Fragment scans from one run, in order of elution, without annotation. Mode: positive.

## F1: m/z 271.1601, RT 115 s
TOP (over 70%): 253.1269
HIGH (30 to 70%): 103.0377 207.1224
MID (10 to 30%): 235.1175 133.0862 121.0839 254.1304
LOW (up to 10%): 131.0714 147.0636 208.1257 89.0596 177.1079 191.0890 87.0418 163.0974 237.1355 199.0429 122.0920 166.1209 151.0928 190.0840 253.0545

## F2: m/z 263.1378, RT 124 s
TOP (over 70%): 263.1390
MID (10 to 30%): 87.0418 239.1526 183.0839
LOW (up to 10%): 219.1165 247.0899 200.0662 100.0759 147.1100 149.0280 196.9995 202.1109 255.1415 129.0307 227.0804 256.1304 129.0987 151.0612 176.0143 187.1451 248.0553 164.1076

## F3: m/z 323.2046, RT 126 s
TOP (over 70%): 164.0699
HIGH (30 to 70%): 181.0970 182.0814
MID (10 to 30%): 183.0821 136.0753 165.0739 308.0221
LOW (up to 10%): 263.9984 279.9955 124.0747 163.0871 277.0950 295.0222 233.0335 209.9806 303.1403 86.0945 323.2055 306.1652 184.0781 224.0897 305.1275

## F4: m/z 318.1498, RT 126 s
TOP (over 70%): 316.1850 185.0946 138.0606 144.0996 176.0896 145.0305 263.1490
HIGH (30 to 70%): 163.0857 270.1176 286.2885 181.1017 258.8913 284.2289 243.1305 285.1208 116.0701 139.0428 129.1030 151.0727 114.0926 226.0893 301.0752

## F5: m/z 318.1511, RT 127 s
TOP (over 70%): 318.1548
MID (10 to 30%): 231.0826 227.1066 316.1732 309.2875 229.1638
LOW (up to 10%): 283.0669 163.0845 298.0659 231.1268 250.1181 185.0870 136.0068 281.0383 120.0481 301.1382 316.1503 84.0479 122.0600 213.0650 270.0891 230.1112

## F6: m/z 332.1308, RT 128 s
TOP (over 70%): 332.1316
MID (10 to 30%): 274.1255 187.1120
LOW (up to 10%): 124.0404 226.7444 315.0948 323.0428 130.0637 131.9737 297.0914 205.0980 152.0827 330.1964 171.1438 310.6859 322.1274 271.1041 295.0368 230.1451 303.0657 99.0446 150.0544

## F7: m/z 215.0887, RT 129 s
TOP (over 70%): 215.0890
MID (10 to 30%): 144.0836
LOW (up to 10%): 84.9598 205.0515 164.0690 172.9584 122.0734 200.1794 143.0719 155.1794 131.9303 143.8744 136.0586 140.0739 171.0811 198.1828

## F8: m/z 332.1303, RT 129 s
TOP (over 70%): 332.1308
MID (10 to 30%): 274.1257
LOW (up to 10%): 330.2015 244.1323 238.0970 162.9425 230.1512 120.0456 164.0657 142.0709 165.1373 286.1071 317.1155 225.0833 298.7310 208.0947 228.1320 299.1278 131.0486 312.3803 315.1096 87.0417

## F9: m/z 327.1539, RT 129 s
TOP (over 70%): 327.1553
MID (10 to 30%): 267.1331 308.9988
LOW (up to 10%): 210.1088 233.0088 283.1807 310.1515 235.0078 249.1167 282.1772 248.0668 258.7978 325.1780 298.1558 251.7868 266.1727 193.1009 283.1205 103.0570 164.1017 207.9743 260.9995

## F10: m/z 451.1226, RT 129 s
TOP (over 70%): 451.1201
MID (10 to 30%): 246.1413 331.1743
LOW (up to 10%): 364.0770 431.1869 167.1061 343.1368 231.0805 86.1004 244.0105 281.1428 102.0527 120.0766 313.0810 338.0968 405.1718 435.1559 397.1165 386.6596 191.0149 273.0309 281.0933

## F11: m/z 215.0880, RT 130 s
TOP (over 70%): 215.0893
MID (10 to 30%): 119.0882 120.0785
LOW (up to 10%): 200.0345 149.0156 151.1088 179.1374 144.0505 146.9026 112.0529 137.9642 131.9314 182.2146 202.8737

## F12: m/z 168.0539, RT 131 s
TOP (over 70%): 168.0540
MID (10 to 30%): 139.0512 126.0440
LOW (up to 10%): 148.0568 155.0463 117.0387 163.0284 133.0337 135.0481 145.0173 107.0832 113.0354 124.0299 84.9580 114.0981 139.0822 125.9903 140.0529 143.9638 109.1012 143.9962 124.9885

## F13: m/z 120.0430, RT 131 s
TOP (over 70%): 120.0429
HIGH (30 to 70%): 92.0481
MID (10 to 30%): 78.9840
LOW (up to 10%): 84.0429 78.9247

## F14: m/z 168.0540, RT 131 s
TOP (over 70%): 168.0544
MID (10 to 30%): 139.0514 126.0432
LOW (up to 10%): 148.0569 155.0462 146.0410 117.0373 163.0282 122.0419 130.0449 104.0305 164.2033 114.9712 125.9813 135.0462 150.9885 120.0266 113.0355 133.0143 95.0259 86.9750 145.0199

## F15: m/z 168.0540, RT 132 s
TOP (over 70%): 168.0540
MID (10 to 30%): 139.0516 126.0435
LOW (up to 10%): 146.0397 148.0550 163.0249 117.0378 135.0488 145.0150 148.0352 154.0562 155.0492 133.0148 133.0296 100.9888 125.9876 84.9612 113.0351 135.0725 130.0503 134.0241 145.0577

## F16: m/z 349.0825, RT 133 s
TOP (over 70%): 349.0834
MID (10 to 30%): 291.0738 221.0697 177.0424 203.0595
LOW (up to 10%): 293.0691 159.0325 205.0177 248.0309 249.0397 195.0542 203.0123 251.0804 222.0704 305.0903 160.9862 247.0471 158.0504 233.0699 347.1670 175.0290 239.0972

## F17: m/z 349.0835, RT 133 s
TOP (over 70%): 349.0851
MID (10 to 30%): 221.0678 291.0768
LOW (up to 10%): 159.0347 177.0441 203.0593 347.1677 115.0084 247.0873 263.0576 265.0941 133.0141 249.0351 189.0333 219.0549 233.0719 332.1073 152.0686 117.0594 136.0699 271.1174 239.0761

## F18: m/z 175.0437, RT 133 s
TOP (over 70%): 175.0437
MID (10 to 30%): 146.0404 155.0453
LOW (up to 10%): 126.0428 133.0281 145.0174 142.0414 124.0313 117.0372 150.9920 146.1829 115.0071 157.0478 161.0446 135.0491 137.0387 159.9182 89.0584 152.0938 113.0369 84.9617 91.0229

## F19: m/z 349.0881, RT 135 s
TOP (over 70%): 349.0853
MID (10 to 30%): 159.0312 291.0674
LOW (up to 10%): 177.0418 347.1694 199.1447 221.0698 233.0708 127.0952 189.0404 203.0852 195.8760 332.1211 292.0777 158.0833 189.1071 344.0338 276.1075 339.1690 122.0591 239.0817 234.0948

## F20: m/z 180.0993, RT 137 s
TOP (over 70%): 180.1008
MID (10 to 30%): 120.0544
LOW (up to 10%): 137.0616 136.0741

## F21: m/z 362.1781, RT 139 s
TOP (over 70%): 362.1776
LOW (up to 10%): 215.1381 84.0798 275.0769 360.2316 211.1122 128.0863 271.1409 254.1239 321.1813 167.0463 213.0820 86.0975 324.6577 335.1448 187.0600 354.1646 131.0265 226.1251 238.1532 247.1257 165.0470

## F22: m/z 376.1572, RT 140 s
TOP (over 70%): 376.1569
MID (10 to 30%): 318.1503
LOW (up to 10%): 286.0369 233.0826 276.8558 210.0244 213.0685 339.0186 319.1499 335.1186 157.1357 174.0915 231.1076 258.1030 255.0863 356.6945 359.1735 368.1786 207.0562 258.1793 277.1236 297.1089

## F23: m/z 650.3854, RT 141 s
TOP (over 70%): 327.2004
MID (10 to 30%): 182.0806 133.0840 328.2039
LOW (up to 10%): 164.0704 177.1121 89.0613 181.0995 344.2234 452.2841 239.1455 324.1927 329.2073 136.0731 90.0624 307.1631

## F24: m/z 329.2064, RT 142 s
TOP (over 70%): 89.0587 133.0849 327.2003
HIGH (30 to 70%): 177.1118
MID (10 to 30%): 134.0880
LOW (up to 10%): 221.1370 239.1483 283.1757 90.0615 178.1159 329.2062 195.1213 107.0683

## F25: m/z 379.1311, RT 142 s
TOP (over 70%): 379.1292
MID (10 to 30%): 377.1417 277.0942
LOW (up to 10%): 251.0800 233.0709 321.1241 189.0433 145.0187 207.0517 221.0680 265.0941 177.0423 247.0841 163.0267 159.0335 319.1400 291.1076 182.0777 335.1328 234.0733 295.1049 249.0451

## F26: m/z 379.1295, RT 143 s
TOP (over 70%): 377.1419
HIGH (30 to 70%): 379.1305
MID (10 to 30%): 319.1367
LOW (up to 10%): 277.0925 207.0544 233.0687 321.1231 189.0421 251.0791 320.1408 159.0332 145.0167 247.0851 163.0276 291.1110

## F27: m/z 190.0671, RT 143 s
TOP (over 70%): 190.0667
HIGH (30 to 70%): 161.0645
MID (10 to 30%): 139.0512 126.0435
LOW (up to 10%): 168.0538 148.0548 117.0381 177.0404 145.0163 146.0617 104.0315 163.0280 155.0513 147.0390 152.0587 113.0360 146.0418

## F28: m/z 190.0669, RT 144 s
TOP (over 70%): 190.0668
HIGH (30 to 70%): 161.0648
MID (10 to 30%): 139.0501
LOW (up to 10%): 148.0583 126.0428 168.0530 152.0575 117.0386 146.0601 146.0394 145.0185 155.0449 163.0284 141.0464 140.0603 135.0464 104.0313 177.0402 130.0425 151.0229 122.0372 124.0524

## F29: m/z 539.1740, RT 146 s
TOP (over 70%): 539.1741
MID (10 to 30%): 419.2242
LOW (up to 10%): 537.2442 420.2285 537.1887 156.0767 173.0723 244.0028 193.1029 359.1872 437.2282 195.0621 256.1649 326.1205 536.2397 283.1058 444.5203 466.5706 219.0848 169.0815 346.1570 114.0928

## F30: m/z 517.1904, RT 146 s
TOP (over 70%): 437.2374
HIGH (30 to 70%): 438.2398
MID (10 to 30%): 439.2454
LOW (up to 10%): 508.8410 177.0985 515.2361 178.0647 217.0935 261.0911 401.2089 446.7995 380.0739 189.1073 159.0518 393.0668 410.0700 437.1888 477.9777 169.1361 317.1458 361.1883 124.0794

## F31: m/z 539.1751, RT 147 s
TOP (over 70%): 539.1721
MID (10 to 30%): 419.2223
LOW (up to 10%): 198.0814 437.2245 381.3094 294.1962 341.1543 523.2360 328.1717 537.2307 437.5307 462.2411 522.2175 240.0243 520.7700 156.9964 198.0051 86.0971 159.0368 197.0942 214.0858 230.1064

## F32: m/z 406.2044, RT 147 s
TOP (over 70%): 406.2042
LOW (up to 10%): 404.1855 398.2077 136.0767 159.0889 292.1289 390.1236 351.2125 147.1596 394.1352 308.0468 317.1405 231.8660 279.0096 390.1695 214.1232 215.1438 322.1557 372.1184 398.7198 133.0853 139.0207

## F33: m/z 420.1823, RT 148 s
TOP (over 70%): 420.1845
MID (10 to 30%): 362.1785
LOW (up to 10%): 405.1782 363.1845 173.1258 251.0987 235.8325 302.1523 375.1575 301.1343 383.1489 385.2015 213.1319 287.1450 111.0388 129.1004 179.0492 361.1400 411.6652 120.0776 189.1046 280.1582

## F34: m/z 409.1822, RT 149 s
TOP (over 70%): 409.1835
MID (10 to 30%): 407.1872
LOW (up to 10%): 407.1469 349.1770 321.1248 120.0794 229.1183 233.0674 147.1110 249.0122 406.0013 189.0400 265.0977 350.1822 324.9583 278.1028 365.1541 406.1880 309.1313 201.1218 202.1232 103.1199

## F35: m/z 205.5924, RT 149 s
TOP (over 70%): 183.0779
HIGH (30 to 70%): 161.0645
MID (10 to 30%): 145.0179 189.0435 139.0505 163.0260
LOW (up to 10%): 174.0711 126.0438 89.0588 148.0546 181.0378 100.9891 152.0562 143.0020 117.0383 160.0579 184.0789 196.0943 171.0344

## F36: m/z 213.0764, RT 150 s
TOP (over 70%): 213.0765
HIGH (30 to 70%): 147.0367
MID (10 to 30%): 161.0638 205.0168 191.0604 160.9905 183.0774 139.0552
LOW (up to 10%): 142.0367 137.0372 179.0001 117.0386 168.0553 174.0705 190.0621 182.0552 166.0943 169.1176 177.0468 181.0016 166.0591 138.0336

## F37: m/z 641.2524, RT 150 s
TOP (over 70%): 371.2274
MID (10 to 30%): 133.0846 89.0587 372.2303 271.0316 156.0104
LOW (up to 10%): 177.1118 221.1376 283.1723 373.2355

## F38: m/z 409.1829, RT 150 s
TOP (over 70%): 407.1889
MID (10 to 30%): 349.1830
LOW (up to 10%): 350.1869

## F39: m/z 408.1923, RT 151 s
TOP (over 70%): 408.1926
HIGH (30 to 70%): 349.1836
LOW (up to 10%): 350.1864

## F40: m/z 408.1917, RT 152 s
TOP (over 70%): 408.1915
HIGH (30 to 70%): 349.1834
LOW (up to 10%): 350.1863

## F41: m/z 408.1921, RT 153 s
TOP (over 70%): 408.1920
HIGH (30 to 70%): 349.1828
LOW (up to 10%): 350.1858

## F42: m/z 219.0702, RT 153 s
TOP (over 70%): 219.0704
HIGH (30 to 70%): 190.0668
MID (10 to 30%): 168.0537 161.0647 146.0407
LOW (up to 10%): 181.0629 139.0505 155.0441 177.0405 117.0376 152.0596 159.0476 196.0668 133.0330 191.0683 177.0622 207.0532 126.0434 168.0237 115.0067 145.0227 140.0502

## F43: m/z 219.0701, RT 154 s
TOP (over 70%): 219.0698
MID (10 to 30%): 190.0668 168.0541 139.0518
LOW (up to 10%): 161.0644 146.0399 181.0614 159.0517 126.0443 155.0476 177.0504 130.0464 135.0486 120.0239 100.9895 148.0432 203.0571 133.0163 207.0534 102.0179 195.9565 140.0244

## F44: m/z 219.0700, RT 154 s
TOP (over 70%): 219.0692
MID (10 to 30%): 190.0681 168.0553 161.0631 139.0525 181.0624 155.0465
LOW (up to 10%): 146.0401 159.0502 126.0416 117.0404 196.0654 148.0574 163.0273 120.0275 132.0407 160.0563 159.0285 189.0451 204.0825 192.0625 158.0401

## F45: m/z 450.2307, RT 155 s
TOP (over 70%): 450.2309
LOW (up to 10%): 435.2201 125.0529 222.0161 337.0978 442.1219 163.0883 327.0744 86.0972 395.0941 127.1099 206.0993 130.0717 101.8618 120.0769 216.1220 238.1081 446.2236 136.0796 145.0614 256.0866 338.9749

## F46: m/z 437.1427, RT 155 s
TOP (over 70%): 437.1379
MID (10 to 30%): 435.2219
LOW (up to 10%): 247.0810 379.1287 349.1751 363.1644 251.0774 379.1874 221.0653 375.1697 435.1494 147.0663 134.1016 189.0520 145.0163 203.0560 359.1312 332.2009 340.6818 359.1006 351.1774 420.2123

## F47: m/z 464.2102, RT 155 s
TOP (over 70%): 464.2109
MID (10 to 30%): 406.2020
LOW (up to 10%): 407.2025 449.2012 461.2219 448.1776 427.2162 313.1573 272.9547 86.0919 331.3996 419.1830 444.2380 130.0545 200.1018 373.1017 233.0777 408.2041 456.7135 329.7423 130.0877 87.0455

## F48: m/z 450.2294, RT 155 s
TOP (over 70%): 450.2292
LOW (up to 10%): 181.0954 432.2190 308.1379 416.1836 126.0925 263.1446 151.0946 305.1487 346.2297 433.2122 160.9899 227.1133 435.2214 277.1272 335.2357 170.8424 447.2733 211.1509 213.0450 421.2083 371.8183

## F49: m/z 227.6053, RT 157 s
TOP (over 70%): 205.0917
HIGH (30 to 70%): 161.0640 183.0785 207.0536
MID (10 to 30%): 189.0430 145.0160 163.0273 181.0383 139.0502
LOW (up to 10%): 126.0432 174.0696 148.0561 207.0869 206.0959 190.0428 191.0470 177.1143 164.0314 152.0554 183.0194

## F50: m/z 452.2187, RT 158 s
TOP (over 70%): 452.2185
HIGH (30 to 70%): 393.2091
MID (10 to 30%): 394.2129

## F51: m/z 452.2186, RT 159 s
TOP (over 70%): 452.2186
HIGH (30 to 70%): 393.2097
MID (10 to 30%): 394.2121

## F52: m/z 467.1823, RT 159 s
TOP (over 70%): 465.1938
MID (10 to 30%): 467.1837 407.1889
LOW (up to 10%): 349.1832 408.1919

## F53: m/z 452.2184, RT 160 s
TOP (over 70%): 452.2191
HIGH (30 to 70%): 393.2091
LOW (up to 10%): 394.2141

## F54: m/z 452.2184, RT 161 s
TOP (over 70%): 452.2187
HIGH (30 to 70%): 393.2102
MID (10 to 30%): 394.2145

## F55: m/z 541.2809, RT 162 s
TOP (over 70%): 541.2813
MID (10 to 30%): 523.2730 539.2658
LOW (up to 10%): 524.2748 181.0944 497.2217 324.1874 126.0928 186.1143 86.0959 525.2766 326.1870 214.1030 134.0884 270.0772 200.0344 228.1383 329.1555 420.1878 279.0978 200.1374 116.0726

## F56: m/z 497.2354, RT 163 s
TOP (over 70%): 497.2361 495.2410
MID (10 to 30%): 437.2350
LOW (up to 10%): 438.2380

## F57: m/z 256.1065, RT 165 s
TOP (over 70%): 256.1065
MID (10 to 30%): 183.0779 227.1039 161.0652 205.0929 207.0533
LOW (up to 10%): 146.0423 139.0516 145.0165 251.0777 163.0269 168.0537 196.0850 181.0606 174.0737 189.0431 152.0605 233.0667 159.0496 203.0729 155.0456 225.0886

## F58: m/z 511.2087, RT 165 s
TOP (over 70%): 509.2200 511.2093
MID (10 to 30%): 451.2159
LOW (up to 10%): 393.2096 251.0800 233.0696 452.2169 207.0547 277.0962 189.0422 453.2062

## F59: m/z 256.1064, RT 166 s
TOP (over 70%): 256.1071
MID (10 to 30%): 161.0647 205.0902 183.0782 174.0698
LOW (up to 10%): 146.0397 181.0624 207.0532 233.0686 227.1068 189.0428 168.0519 163.0253 196.0872 251.0820 203.0784 145.0138 159.0479 234.0941 139.0498 177.0459 225.0836

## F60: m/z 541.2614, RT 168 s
TOP (over 70%): 541.2615
LOW (up to 10%): 538.2823 271.1304 539.2852 539.2549 534.4821 523.2804 86.0929 130.0501 199.0553 397.1685 480.2494 483.1559 307.1879 113.0297 130.0994 211.1468 292.1468 538.0883 423.0100 366.1378 481.2673

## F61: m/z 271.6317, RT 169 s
TOP (over 70%): 249.1165
HIGH (30 to 70%): 233.0692 251.0787 227.1062 207.0556 163.0280
MID (10 to 30%): 145.0171 183.0787 161.0646 189.0425 174.0723 205.0923 196.0855
LOW (up to 10%): 218.1011 139.0484 208.0585 181.0372 133.0848 89.0572 190.0499 143.0044 187.0260

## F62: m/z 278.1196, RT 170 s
TOP (over 70%): 278.1199
MID (10 to 30%): 183.0775 227.1041 161.0650 205.0921
LOW (up to 10%): 146.0399 233.0699 249.1140 174.0724 168.0542 196.0865 181.0618 251.0814 139.0527 225.0894 218.1001 189.0428 207.0555 159.0474 163.0269 177.0448 145.0162

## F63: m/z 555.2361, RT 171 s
TOP (over 70%): 553.2473
HIGH (30 to 70%): 555.2380
MID (10 to 30%): 495.2415
LOW (up to 10%): 437.2364 496.2469

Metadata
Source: Homo sapiens
Acquired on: maXis impact HD
Material: stool (fecal swab)
Extract: 90% ethanol-water
Method: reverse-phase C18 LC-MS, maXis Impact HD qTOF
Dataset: American Gut Phase 1 - Metabolomics
Keywords: human, stool, fecal, metabolome
